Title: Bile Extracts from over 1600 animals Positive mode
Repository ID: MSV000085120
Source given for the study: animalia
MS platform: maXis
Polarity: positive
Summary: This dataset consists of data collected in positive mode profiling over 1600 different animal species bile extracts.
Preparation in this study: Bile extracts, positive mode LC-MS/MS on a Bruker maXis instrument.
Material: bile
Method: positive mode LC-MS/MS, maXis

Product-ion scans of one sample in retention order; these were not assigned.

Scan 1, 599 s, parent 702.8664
226.951:100 158.965:23 362.931:11 135.005:9 294.941:5 184.071:4 310.909:4 379.319:4 430.910:3 270.967:3 364.045:3 216.921:3 699.614:3 226.873:2 226.835:2 700.512:2

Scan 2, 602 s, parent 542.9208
135.003:100 200.950:30 270.979:16 136.008:11 256.255:10 202.988:7 540.524:6 312.283:5 541.406:5 284.240:5 294.948:5 158.985:4 175.047:4 161.975:4 134.015:4

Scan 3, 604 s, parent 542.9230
135.003:100 200.954:49 270.978:23 256.261:15 540.534:14 202.996:11 311.286:10 312.293:8 136.011:7 158.952:6 226.896:6 284.300:6 274.224:5 213.016:5

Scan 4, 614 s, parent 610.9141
135.005:100 200.953:79 270.978:41 226.956:15 336.916:10 162.045:8 158.955:8 202.993:7 271.992:6 201.950:5 478.282:4

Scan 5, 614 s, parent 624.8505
622.029:100 226.955:30 216.923:29 623.041:25 540.014:23 158.962:21 393.954:17 477.986:14 340.361:10 539.945:9 200.955:9 622.952:9 218.920:9 311.285:8 201.960:7 455.995:7 621.870:7 270.974:7 475.973:7 229.970:6 352.951:6 558.022:6 286.977:6 415.975:6 125.995:5 226.925:5 541.003:4 351.011:4 395.885:4 247.971:4 148.936:4 351.972:4

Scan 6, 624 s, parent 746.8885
270.978:100 200.953:98 135.005:54 226.950:35 184.077:23 336.923:21 406.939:14 216.925:13 134.985:13 158.966:11 472.910:10 271.978:9 463.215:7 201.206:7 320.939:6 362.919:6 465.236:6 256.924:6 299.024:6 430.908:5 434.921:5 466.225:5

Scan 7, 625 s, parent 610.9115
200.955:100 135.006:96 270.978:53 226.954:16 158.967:12 336.924:11 283.261:7 174.015:6 344.968:6 338.952:6 609.331:6 201.959:5 147.000:5 281.000:5 136.006:5 162.016:5

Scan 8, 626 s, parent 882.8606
270.974:100 200.953:41 226.953:32 474.936:30 406.952:28 135.003:24 146.988:19 158.967:18 472.901:13 810.616:12 542.920:12 338.971:10 336.923:9 162.060:9 628.498:9 811.616:9 627.504:9 216.921:7 404.915:7 362.935:7 269.996:7 814.684:7 813.575:7 546.034:6 292.977:6 545.837:6 761.465:6 492.952:6 294.938:6 769.434:6 628.555:5 430.855:5

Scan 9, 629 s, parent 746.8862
270.977:100 135.004:58 200.953:49 226.949:29 336.921:13 158.968:9 271.971:8 404.906:7 184.078:7 709.385:6 338.964:5 494.280:5 463.183:5 710.331:5 406.952:5 647.458:5 174.955:5 216.913:4 270.887:4 135.998:4 142.947:4 430.920:4 134.948:4 134.976:4 256.962:4

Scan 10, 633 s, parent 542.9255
135.003:100 200.949:26 270.976:11 202.981:7 311.289:7 256.267:5 283.261:5 136.007:4 158.973:4 226.953:4 134.950:4 312.204:3 257.229:3 158.947:3

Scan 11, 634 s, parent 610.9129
135.006:100 270.974:73 200.952:66 270.937:14 336.932:14 202.993:12 226.939:12 158.967:9 271.985:9 136.011:7 609.334:6 216.914:6 272.972:5 135.951:5 221.005:5

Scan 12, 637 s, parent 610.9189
200.953:100 135.004:89 270.978:51 226.944:9 136.007:7 283.268:7 158.965:6 336.909:6 156.987:5 175.039:4 202.988:4 609.352:4 230.031:4
